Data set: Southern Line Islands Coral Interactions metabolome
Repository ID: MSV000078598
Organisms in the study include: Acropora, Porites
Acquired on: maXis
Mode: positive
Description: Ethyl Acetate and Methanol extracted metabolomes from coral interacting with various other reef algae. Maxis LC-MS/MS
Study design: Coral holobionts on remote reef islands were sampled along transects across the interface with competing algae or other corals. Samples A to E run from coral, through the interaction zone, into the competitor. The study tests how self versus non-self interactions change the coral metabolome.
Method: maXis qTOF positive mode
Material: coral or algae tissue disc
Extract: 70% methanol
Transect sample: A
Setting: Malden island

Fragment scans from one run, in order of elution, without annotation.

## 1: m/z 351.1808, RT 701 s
    123.081:999
    281.210:352
    234.156:295
    164.126:290
    147.117:284
    124.083:272
    108.091:267
    160.124:261
    291.156:261
    349.158:261

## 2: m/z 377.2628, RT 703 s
    375.241:999
    319.186:976
    375.302:815
    375.162:804
    377.257:781
    236.135:666
    331.204:666
    321.243:643
    193.081:597
    205.045:586

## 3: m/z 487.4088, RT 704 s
    487.402:999
    485.390:878
    485.299:567
    485.358:547
    158.966:533
    427.352:506
    249.115:486
    431.203:452
    233.087:385
    485.254:385

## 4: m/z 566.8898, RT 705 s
    226.951:999
    158.964:461
    284.293:209
    282.311:206
    563.378:166
    564.611:135
    564.374:132
    565.360:117
    283.312:99
    154.174:67

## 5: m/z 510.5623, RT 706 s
    508.582:999
    510.568:579
    508.339:271
    254.284:179
    507.326:166
    286.316:125
    284.297:104
    291.234:85
    236.139:81
    506.306:78

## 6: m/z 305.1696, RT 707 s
    91.056:999
    111.080:959
    121.072:899
    303.179:819
    105.953:779
    241.112:759
    303.133:739
    218.128:699
    148.048:680
    149.104:659

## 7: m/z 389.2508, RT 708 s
    389.250:999
    387.204:142
    387.248:118
    249.104:111
    205.163:108
    121.107:86
    329.217:86
    332.225:75
    105.043:71
    270.239:71

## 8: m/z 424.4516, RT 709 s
    424.451:999
    172.167:654
    251.135:206
    249.128:179
    137.132:173
    215.131:173
    422.222:170
    277.172:166
    421.261:157
    162.097:145

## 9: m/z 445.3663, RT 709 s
    445.361:999
    443.340:582
    389.258:398
    443.268:393
    443.309:348
    399.232:343
    263.160:333
    429.306:318
    219.131:298
    429.257:298

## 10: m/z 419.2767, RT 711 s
    419.276:999
    417.265:327
    417.304:185
    293.140:165
    401.291:160
    349.189:121
    417.215:117
    359.253:115
    236.123:109
    251.131:107

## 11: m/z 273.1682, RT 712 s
    273.169:999
    133.101:597
    146.093:445
    184.115:402
    191.171:391
    185.110:380
    257.208:369
    132.107:358
    177.102:358
    235.847:358

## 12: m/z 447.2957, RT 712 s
    447.295:999
    445.367:270
    445.279:192
    445.327:184
    178.989:102
    158.967:90
    445.248:65
    445.242:61
    303.171:52
    320.199:52

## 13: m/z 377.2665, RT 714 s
    375.239:999
    297.219:208
    123.120:200
    375.280:190
    307.201:186
    291.146:179
    344.198:179
    275.157:175
    260.165:172
    267.113:172

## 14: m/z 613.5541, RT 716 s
    613.549:999
    611.526:625
    611.461:224
    611.401:199
    611.315:196
    611.364:180
    566.406:177
    226.945:172
    553.464:172
    611.719:169

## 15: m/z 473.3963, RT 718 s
    473.399:999
    471.368:442
    471.292:416
    209.076:395
    172.111:370
    407.230:338
    247.169:317
    431.183:291
    205.089:286
    305.131:286

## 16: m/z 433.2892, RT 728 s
    431.265:999
    433.284:984
    158.965:892
    431.350:839
    375.208:470
    431.309:461
    109.102:422
    205.117:402
    431.441:398
    363.205:364

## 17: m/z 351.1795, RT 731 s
    349.186:999
    217.056:513
    173.070:504
    177.086:504
    135.117:495
    203.073:486
    291.164:477
    349.238:468
    225.054:441
    195.065:423

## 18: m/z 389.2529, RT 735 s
    389.253:999
    387.228:105
    184.975:74
    341.189:70
    192.110:69
    115.078:59
    172.116:55
    183.069:55
    235.133:54
    279.145:54

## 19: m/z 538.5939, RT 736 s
    538.590:999
    282.313:451
    536.605:302
    536.572:263
    256.263:260
    284.297:173
    536.289:145
    496.280:134
    520.587:133
    158.959:128

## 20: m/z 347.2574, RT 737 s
    253.141:999
    113.066:886
    135.116:886
    155.112:822
    254.279:806
    290.141:806
    232.092:774
    223.097:709
    147.110:661
    205.043:661

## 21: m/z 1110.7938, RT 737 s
    566.887:999
    702.856:878
    226.949:717
    362.929:636
    634.886:596
    634.848:575
    445.353:535
    453.202:525
    838.846:525
    322.187:494

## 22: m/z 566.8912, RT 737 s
    226.950:999
    564.373:341
    158.964:316
    563.375:228
    284.295:227
    282.312:146
    565.363:129
    564.609:127
    335.221:88
    283.314:82

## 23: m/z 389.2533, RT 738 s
    389.248:999
    387.239:102
    178.985:92
    387.184:92
    387.197:63
    345.221:61
    158.997:59
    233.190:58
    343.232:58
    287.137:56

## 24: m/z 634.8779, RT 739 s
    226.950:999
    362.922:189
    158.961:138
    632.502:105
    227.943:97
    294.934:80
    311.290:76
    160.877:72
    194.094:69
    223.134:67

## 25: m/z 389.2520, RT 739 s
    389.249:999
    387.238:159
    331.185:84
    261.141:75
    387.191:68
    259.131:66
    315.147:59
    249.180:58
    262.157:58
    341.184:57

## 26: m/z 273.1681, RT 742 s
    273.168:999
    123.100:298
    202.155:298
    212.108:298
    151.145:290
    196.117:276
    227.158:262
    185.126:241
    219.134:234
    191.107:191

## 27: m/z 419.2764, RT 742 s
    419.274:999
    417.209:201
    359.254:181
    333.198:150
    417.335:138
    417.296:126
    383.714:120
    347.184:112
    192.154:110
    163.075:104

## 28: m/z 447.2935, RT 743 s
    447.295:999
    445.361:382
    445.283:201
    445.336:185
    167.068:116
    350.191:99
    123.080:95
    163.075:90
    158.970:68
    121.063:65

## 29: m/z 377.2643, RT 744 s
    375.245:999
    377.265:610
    261.145:400
    319.218:296
    249.148:289
    158.963:282
    291.149:250
    317.200:232
    149.135:200
    249.107:196

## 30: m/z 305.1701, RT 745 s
    193.088:999
    206.062:945
    137.090:854
    109.100:836
    105.070:817
    288.233:817
    303.175:781
    245.124:763
    137.064:727
    111.084:709

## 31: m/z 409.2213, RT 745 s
    407.229:999
    123.043:749
    293.195:516
    345.107:491
    263.176:483
    270.102:466
    379.803:450
    393.121:450
    363.246:441
    321.194:433

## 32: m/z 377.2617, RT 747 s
    375.248:999
    377.266:303
    375.354:257
    279.151:211
    281.130:207
    121.063:198
    106.055:190
    122.095:185
    259.165:185
    305.139:185

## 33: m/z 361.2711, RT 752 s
    359.230:999
    158.966:933
    289.163:582
    273.162:560
    305.209:560
    315.150:527
    180.987:505
    123.111:483
    274.252:483
    314.209:472

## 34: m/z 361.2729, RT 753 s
    359.211:999
    361.270:835
    237.116:753
    163.113:726
    195.106:712
    343.183:712
    107.087:698
    137.094:684
    291.241:684
    261.142:671

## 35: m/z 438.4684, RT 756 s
    438.465:999
    436.242:100
    350.182:89
    435.280:89
    153.108:81
    436.313:81
    159.123:73
    436.276:73
    191.071:72
    112.076:70

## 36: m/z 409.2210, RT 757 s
    407.226:999
    223.087:763
    235.129:752
    391.219:730
    407.286:677
    249.175:591
    361.146:537
    388.241:537
    167.068:526
    368.127:526

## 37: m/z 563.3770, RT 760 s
    226.951:999
    563.377:954
    158.964:422
    561.353:410
    561.399:297
    284.297:254
    282.315:192
    560.467:145
    277.105:130
    285.296:130

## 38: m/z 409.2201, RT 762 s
    406.259:999
    343.217:884
    369.206:718
    335.221:645
    121.096:572
    255.152:552
    257.156:541
    349.284:541
    123.046:531
    316.943:520

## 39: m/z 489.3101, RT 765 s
    487.412:999
    489.310:928
    487.376:819
    401.335:348
    471.346:323
    486.507:302
    277.175:298
    251.159:294
    419.309:294
    423.265:269

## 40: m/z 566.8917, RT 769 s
    226.951:999
    158.964:366
    564.378:312
    563.368:290
    565.339:208
    282.315:192
    520.572:150
    254.284:139
    464.523:107
    227.951:100

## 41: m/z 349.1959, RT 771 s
    347.200:999
    347.175:794
    261.125:753
    177.099:726
    346.186:657
    95.083:643
    111.994:643
    303.184:643
    310.292:643
    331.184:630

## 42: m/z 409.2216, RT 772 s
    407.239:999
    123.040:881
    407.284:672
    343.219:630
    121.070:453
    178.053:453
    237.122:445
    351.237:437
    329.083:428
    135.002:420

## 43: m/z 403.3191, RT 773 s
    403.313:999
    313.197:355
    291.153:274
    201.165:264
    315.247:259
    161.093:250
    205.122:250
    287.249:250
    277.144:245
    160.051:240

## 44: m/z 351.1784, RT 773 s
    349.195:999
    293.132:649
    335.227:532
    185.123:423
    109.100:394
    179.104:379
    137.099:372
    205.117:343
    235.100:335
    284.134:328

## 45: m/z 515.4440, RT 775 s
    226.950:999
    513.343:873
    243.937:601
    242.920:503
    513.407:503
    318.801:447
    512.538:440
    262.110:398
    335.223:398
    512.568:391

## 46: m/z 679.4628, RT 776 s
    679.461:999
    331.204:428
    677.461:409
    226.956:395
    419.283:385
    607.403:281
    433.291:276
    677.523:271
    677.608:266
    273.146:257

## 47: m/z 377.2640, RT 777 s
    375.207:999
    375.238:668
    319.233:548
    291.180:331
    275.166:319
    273.149:313
    317.202:313
    375.328:313
    251.087:307
    111.042:301

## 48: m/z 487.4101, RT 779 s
    487.406:999
    158.962:769
    485.396:718
    485.283:599
    485.322:533
    485.362:518
    226.950:466
    216.919:451
    411.268:451
    135.002:437

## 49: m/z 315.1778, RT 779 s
    315.179:999
    180.096:961
    232.104:886
    135.123:867
    272.234:848
    124.048:829
    118.062:792
    157.921:735
    257.133:716
    268.262:679

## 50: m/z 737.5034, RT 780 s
    737.507:999
    226.951:995
    362.922:392
    735.470:298
    698.377:290
    537.391:274
    522.590:255
    699.992:243
    430.913:227
    457.243:227

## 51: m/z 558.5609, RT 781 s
    216.925:999
    558.563:944
    158.963:907
    555.441:852
    556.400:779
    499.378:632
    555.347:632
    226.951:614
    555.392:586
    556.467:559

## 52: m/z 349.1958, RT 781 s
    347.180:999
    170.097:982
    172.013:965
    219.098:827
    150.054:810
    307.185:810
    206.075:775
    179.069:741
    347.234:724
    331.192:689

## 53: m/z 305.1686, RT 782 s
    193.078:999
    209.129:976
    204.171:837
    213.239:790
    288.261:767
    276.178:604
    275.081:581
    139.110:302

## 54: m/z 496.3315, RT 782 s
    226.951:999
    494.562:565
    158.962:515
    496.326:131
    478.494:84
    235.127:72
    426.793:72
    219.118:65
    195.064:63
    141.150:62

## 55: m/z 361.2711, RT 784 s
    158.963:999
    359.254:496
    359.200:474
    226.949:445
    303.154:438
    219.098:408
    119.013:328
    316.382:328
    195.107:321
    250.162:321

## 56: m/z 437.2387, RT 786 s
    437.242:999
    435.255:763
    173.126:372
    209.063:372
    371.169:354
    435.306:341
    347.193:304
    186.183:298
    203.182:298
    224.152:298

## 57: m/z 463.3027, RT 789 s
    461.276:999
    158.968:897
    463.302:814
    226.954:588
    323.225:404
    333.209:376
    461.367:342
    429.237:329
    263.120:322
    319.187:322

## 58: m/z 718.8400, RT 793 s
    226.952:999
    242.925:934
    424.892:696
    323.148:549
    378.895:540
    451.263:500
    244.925:475
    362.929:450
    243.943:385
    400.864:385

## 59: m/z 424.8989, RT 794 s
    220.938:999
    214.917:743
    155.010:523
    365.213:378
    220.972:331
    125.063:325
    366.159:285
    268.829:279
    137.099:273
    344.329:267

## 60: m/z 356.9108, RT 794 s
    220.935:999
    288.918:205
    244.886:195
    194.084:192
    192.067:188
    313.166:178
    233.991:165
    214.133:158
    144.079:155
    291.226:155

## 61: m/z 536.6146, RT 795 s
    536.612:999
    220.933:192
    376.843:172
    288.923:152
    278.958:142
    355.063:128
    286.302:124
    331.267:118
    479.220:114
    257.133:110

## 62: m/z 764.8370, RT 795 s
    184.073:999
    522.588:453
    226.949:205
    158.966:168
    288.919:164
    220.934:161
    356.918:155
    417.230:155
    602.759:155
    419.237:152

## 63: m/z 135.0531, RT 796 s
    121.088:999
    120.080:450
    121.036:441
    107.076:360
    131.059:315
    121.161:90

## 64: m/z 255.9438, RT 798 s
    158.927:999
    198.937:445
    176.938:402
    214.919:379
    187.934:275
    200.931:275
    105.073:251
    193.893:251
    104.908:241
    119.087:241

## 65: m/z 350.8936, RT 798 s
    214.927:999
    238.885:903
    178.096:584
    181.035:563
    190.914:553
    239.131:542
    251.869:542
    273.875:521
    174.087:510
    313.018:500

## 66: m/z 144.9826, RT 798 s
    123.969:999
    121.964:625
    104.943:411
    131.963:373
    133.980:373
    115.997:364
    116.932:364
    116.973:271

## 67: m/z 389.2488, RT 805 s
    123.075:999
    291.173:981
    206.903:927
    255.095:874
    264.922:874
    163.073:857
    176.919:857
    291.845:857
    150.021:839
    284.853:839

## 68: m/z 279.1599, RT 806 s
    183.911:999
    167.917:683
    195.904:493
    165.906:414
    172.998:408
    204.078:381
    150.914:348
    131.004:342
    193.910:342
    230.877:322

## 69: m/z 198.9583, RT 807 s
    138.962:999
    122.947:675
    176.996:535
    96.941:526
    188.940:421
    106.990:412
    155.087:412
    115.952:403
    125.010:394
    174.976:394

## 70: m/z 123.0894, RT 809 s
    106.065:999
    107.077:599
    121.087:444
    99.086:67

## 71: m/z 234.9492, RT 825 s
    216.939:999
    149.905:549
    166.971:466
    134.945:458
    117.069:450
    136.924:450
    203.939:450
    182.931:433
    186.926:416
    113.968:408

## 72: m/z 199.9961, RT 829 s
    106.991:999
    120.954:960
    135.950:588
    156.970:529
    134.941:519
    140.967:519
    177.971:509
    174.973:490
    103.140:431
    128.951:431

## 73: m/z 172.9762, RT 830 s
    156.958:999
    131.999:818
    138.951:689
    142.020:612
    153.002:491
    131.011:456
    154.961:456
    124.006:448
    130.938:439
    157.978:413

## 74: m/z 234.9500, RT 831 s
    168.978:999
    167.911:899
    201.921:755
    156.984:655
    165.901:555
    217.911:555
    136.994:544
    168.918:522
    172.936:511
    200.948:511

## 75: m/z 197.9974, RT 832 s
    174.971:999
    120.954:910
    176.982:604
    138.952:559
    157.961:485
    107.082:403
    115.965:388
    134.947:388
    169.083:365
    156.966:358

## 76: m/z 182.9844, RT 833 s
    133.980:999
    116.974:735
    97.956:547
    118.950:471
    151.036:462
    142.991:424
    107.084:415
    115.004:415
    135.055:405
    182.981:368

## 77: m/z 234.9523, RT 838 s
    198.929:999
    191.914:626
    181.933:535
    218.934:525
    199.928:515
    231.932:515
    150.966:494
    154.929:484
    184.974:474
    202.931:474
